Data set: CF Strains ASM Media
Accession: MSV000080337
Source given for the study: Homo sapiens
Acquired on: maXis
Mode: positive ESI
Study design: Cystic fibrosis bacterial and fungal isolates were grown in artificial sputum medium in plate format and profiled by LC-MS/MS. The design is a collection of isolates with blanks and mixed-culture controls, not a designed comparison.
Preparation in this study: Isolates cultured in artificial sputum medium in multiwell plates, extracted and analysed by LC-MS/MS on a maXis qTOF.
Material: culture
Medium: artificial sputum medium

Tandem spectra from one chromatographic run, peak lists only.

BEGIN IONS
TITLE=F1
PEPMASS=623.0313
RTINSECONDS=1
127.9895 11
147.9566 9
204.9696 9
231.9095 9
248.9727 6
264.3024 11
268.9878 8
269.9356 14
287.9577 9
288.1738 9
289.9441 12
290.9227 10
292.9190 6
329.9623 7
331.9581 18
332.0033 8
351.9618 11
353.9575 12
354.9348 17
373.9713 7
393.9709 28
413.9756 9
415.9677 15
455.9878 11
457.9868 12
475.9998 20
477.9922 23
478.9940 8
510.0977 8
529.9105 9
540.0043 100
541.0007 9
555.0491 9
558.0191 28
559.0173 11
623.0331 64
END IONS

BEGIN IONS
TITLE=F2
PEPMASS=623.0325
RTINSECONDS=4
226.9740 10
267.9402 9
268.9177 13
268.9904 9
287.9485 34
289.7483 16
289.9398 9
291.9529 10
312.9890 13
330.9660 15
331.9526 19
351.9602 16
352.9473 10
353.9514 17
393.9788 10
394.9697 9
395.9672 9
411.9720 9
415.9707 26
435.9873 8
455.9824 19
457.9702 11
475.9954 27
476.9930 11
477.9872 43
478.9655 9
496.0087 8
540.0079 100
541.0103 22
541.9947 13
558.0129 25
559.0075 11
602.0151 15
623.0336 81
END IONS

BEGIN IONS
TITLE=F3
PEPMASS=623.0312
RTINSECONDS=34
204.9705 9
247.9320 9
248.9203 12
290.9293 11
333.9476 12
336.9580 12
351.9635 17
371.9652 10
393.9724 17
395.9770 16
413.9716 26
414.9908 11
415.9713 20
433.9887 8
434.9554 9
455.9832 8
457.9825 8
475.9950 26
477.9897 33
494.0069 9
540.0049 83
541.0111 12
558.0154 13
581.5123 12
620.9685 13
623.0302 100
END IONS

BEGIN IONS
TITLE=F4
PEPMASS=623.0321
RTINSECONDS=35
81.0341 10
122.9884 10
204.9826 6
245.9298 7
248.9823 8
257.0523 9
274.9352 9
285.9530 17
289.9534 6
291.9326 9
312.9313 8
329.9589 7
331.9577 11
349.9636 8
351.9667 9
352.9357 8
353.9557 7
354.9437 6
373.9624 14
393.9691 23
394.9655 10
413.9843 9
415.9732 17
455.9858 13
457.9860 10
475.9939 22
477.0022 13
477.9900 27
507.5597 9
540.0060 69
540.0873 9
541.0066 13
542.0164 6
558.0187 43
559.0143 15
623.0298 100
END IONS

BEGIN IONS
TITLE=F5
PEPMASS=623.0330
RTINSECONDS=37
125.9935 11
207.9831 14
220.9625 16
247.9305 11
254.9328 11
271.8138 14
287.9478 22
311.9492 13
329.9651 12
331.9487 33
333.9564 12
351.9557 21
353.9365 12
391.9804 10
393.9625 28
413.9792 15
414.9742 14
415.9742 16
416.9627 12
455.9842 56
457.9771 9
474.7831 14
475.8188 18
475.9985 25
477.9951 50
519.9956 20
540.0053 100
541.0067 31
542.0060 10
558.0134 63
623.0289 93
END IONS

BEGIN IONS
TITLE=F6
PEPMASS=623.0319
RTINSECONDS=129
125.9915 16
127.9919 17
131.0027 15
182.9044 15
186.9692 18
268.9245 26
271.7615 18
279.8161 16
289.9473 15
308.1934 16
311.9457 19
316.8627 19
331.9531 20
338.0543 15
352.9588 16
353.9532 29
354.9413 17
393.9714 32
406.3332 15
411.9705 15
413.9866 23
415.9715 38
416.0191 17
435.9930 19
455.9893 22
457.9763 25
475.9924 45
477.9902 35
478.2068 17
538.0227 17
540.0090 100
541.0129 27
558.0166 52
559.0190 16
620.8806 15
623.0305 97
END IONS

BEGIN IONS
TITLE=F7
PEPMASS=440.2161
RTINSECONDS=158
110.0712 7
110.0920 7
124.8872 8
136.0698 10
139.0892 11
167.0783 10
171.1471 7
173.0455 10
184.0299 10
188.1474 8
191.0447 9
200.0843 13
213.0912 9
213.1609 10
217.1613 10
227.0997 13
233.0679 100
234.0822 15
258.1341 11
268.1232 8
269.1169 10
271.0836 10
274.1063 9
277.1160 13
279.3043 10
282.1486 10
292.8529 11
294.8907 11
310.1508 9
339.9685 10
341.0469 12
350.0593 11
356.0916 8
358.8653 9
384.1375 14
409.1349 9
END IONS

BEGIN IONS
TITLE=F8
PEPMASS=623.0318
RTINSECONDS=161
145.0478 18
190.0049 19
191.9525 18
197.0563 16
209.1344 19
230.9360 19
233.0665 19
256.9697 17
269.9981 16
276.1902 16
290.9238 15
292.9265 17
302.8981 15
303.9472 18
307.9981 15
331.9579 19
368.0476 16
373.9594 34
380.7478 18
393.9656 29
395.9660 20
414.9576 15
415.9381 17
415.9705 22
437.8646 17
455.9864 30
475.9924 30
477.9855 41
540.0033 100
540.0989 17
540.2383 18
558.0193 51
559.0173 20
602.0257 23
621.4249 23
623.0291 95
END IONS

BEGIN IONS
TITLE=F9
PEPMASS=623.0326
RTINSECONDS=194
153.1418 15
183.1490 19
187.1304 14
189.0879 15
196.9194 14
230.9721 17
250.1107 14
250.9823 15
251.9942 14
266.9006 14
270.1939 14
284.9367 14
287.9444 15
292.9344 16
302.1407 14
314.2107 15
317.1527 17
331.9413 16
331.9732 16
353.9565 19
360.1353 14
373.9668 20
393.4185 14
393.9648 30
413.9723 26
415.9690 21
416.7044 14
428.0040 15
455.9851 31
476.0022 70
477.9907 52
494.0589 14
497.7419 15
540.0094 100
558.0139 32
623.0317 94
END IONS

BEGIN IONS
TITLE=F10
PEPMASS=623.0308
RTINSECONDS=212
101.0740 18
103.0097 15
166.0887 13
185.1587 13
199.1423 12
214.1370 13
252.0825 15
287.9582 21
289.9426 20
290.9297 13
298.2155 13
331.9545 17
351.9556 13
353.9545 20
373.9600 18
391.9846 13
393.9709 25
399.0967 13
411.1878 13
413.9737 43
414.9977 13
415.9792 19
436.0193 14
455.9898 30
457.9834 21
475.9904 28
477.9912 69
496.0048 14
529.1602 12
540.0073 100
541.0083 18
554.8149 13
558.0164 51
574.7118 16
577.3262 12
623.0299 90
END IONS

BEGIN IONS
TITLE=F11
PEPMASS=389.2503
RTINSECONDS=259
103.0905 8
123.1230 10
143.1127 12
149.0237 12
159.0700 8
173.1004 10
187.1169 9
190.9980 10
193.1413 9
202.1076 8
203.1127 12
214.0498 9
216.7631 10
227.1004 12
227.1424 12
239.0843 8
245.1559 10
259.1027 8
263.0565 10
268.9408 13
286.8021 8
294.0482 9
302.2039 8
314.9442 9
315.0182 8
322.1640 9
325.1071 9
327.2361 11
329.0854 8
334.0422 9
352.8393 11
357.2140 10
387.1824 9
387.2363 17
387.3154 11
389.2507 100
END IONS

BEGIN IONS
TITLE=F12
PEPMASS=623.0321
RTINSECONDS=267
169.0859 11
185.9718 12
229.9945 12
245.9690 11
268.9962 12
275.0648 15
286.0923 11
292.9176 12
327.0959 13
330.9432 11
331.9526 12
332.9677 14
334.9875 12
351.9695 12
353.9537 11
354.9747 11
364.8512 12
393.2019 13
393.9705 14
394.9694 17
413.9767 28
415.9750 18
448.2915 11
455.9846 27
457.9842 12
475.9927 16
477.9959 29
479.0342 21
525.9919 11
528.9641 12
540.0050 66
541.0211 16
558.0216 23
558.1260 12
559.0260 11
623.0312 100
END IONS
